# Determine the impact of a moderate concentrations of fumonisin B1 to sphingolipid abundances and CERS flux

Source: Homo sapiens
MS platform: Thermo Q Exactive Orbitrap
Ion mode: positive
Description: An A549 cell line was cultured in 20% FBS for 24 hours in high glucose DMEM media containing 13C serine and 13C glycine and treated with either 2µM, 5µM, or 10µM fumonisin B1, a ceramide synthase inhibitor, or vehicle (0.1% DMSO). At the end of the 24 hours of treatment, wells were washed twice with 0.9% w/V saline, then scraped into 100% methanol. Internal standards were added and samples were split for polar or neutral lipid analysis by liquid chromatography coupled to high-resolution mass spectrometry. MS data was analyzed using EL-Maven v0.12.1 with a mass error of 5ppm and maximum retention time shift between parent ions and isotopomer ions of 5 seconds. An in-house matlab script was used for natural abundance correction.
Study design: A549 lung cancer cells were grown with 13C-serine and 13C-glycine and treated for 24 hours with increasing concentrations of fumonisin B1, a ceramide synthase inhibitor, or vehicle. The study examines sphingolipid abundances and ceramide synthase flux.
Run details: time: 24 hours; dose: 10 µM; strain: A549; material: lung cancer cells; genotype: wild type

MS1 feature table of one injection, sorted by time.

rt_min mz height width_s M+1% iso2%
11.21 764.293 6.4e5 5 - -
11.21 969.538 3.3e5 3 - -
11.21 1795.176 3.1e5 3 - -
11.21 321.173 3.0e5 10 - -
11.21 902.580 2.9e5 4 - -
11.22 1592.146 1.3e6 7 101 90
11.22 894.606 4.7e5 6 - -
11.22 1591.135 4.6e5 4 - -
11.22 632.560 3.7e5 5 - -
11.22 368.425 2.5e5 6 - -
11.22 836.592 2.5e5 5 - -
11.22 778.535 1.5e6 9 41 -
11.22 636.496 1.4e6 4 42 -
11.22 1459.123 1.1e6 4 82 63
11.22 1210.814 1.0e6 5 98 53
11.22 1426.137 8.4e5 3 82 54
11.22 688.528 6.9e5 9 50 -
11.22 818.595 6.3e5 4 39 -
11.22 1384.091 5.4e5 3 91 54
11.22 1614.127 2.9e5 3 - -
11.22 573.488 2.4e5 3 - -
11.22 1570.098 2.3e5 8 - -
11.23 835.621 1.8e6 5 43 23
11.23 685.564 9.7e5 5 31 51
11.23 1434.109 9.1e5 4 64 35
11.23 1421.106 9.1e5 4 103 58
11.23 1520.136 5.5e5 3 85 -
11.23 765.518 2.5e5 5 - -
11.24 579.535 1.5e6 6 36 -
11.24 1616.140 5.6e5 4 88 61
11.24 790.312 4.2e5 4 - -
11.24 666.483 3.7e5 5 - -
11.24 702.577 3.5e5 6 - -
11.24 680.515 3.1e5 5 - -
11.25 776.580 1.4e6 5 37 -
11.25 641.550 9.7e5 5 60 -
11.25 741.532 7.5e5 4 - -
11.25 764.543 7.4e5 5 - -
11.25 901.580 4.2e5 10 - -
11.25 760.301 3.3e5 23 - -
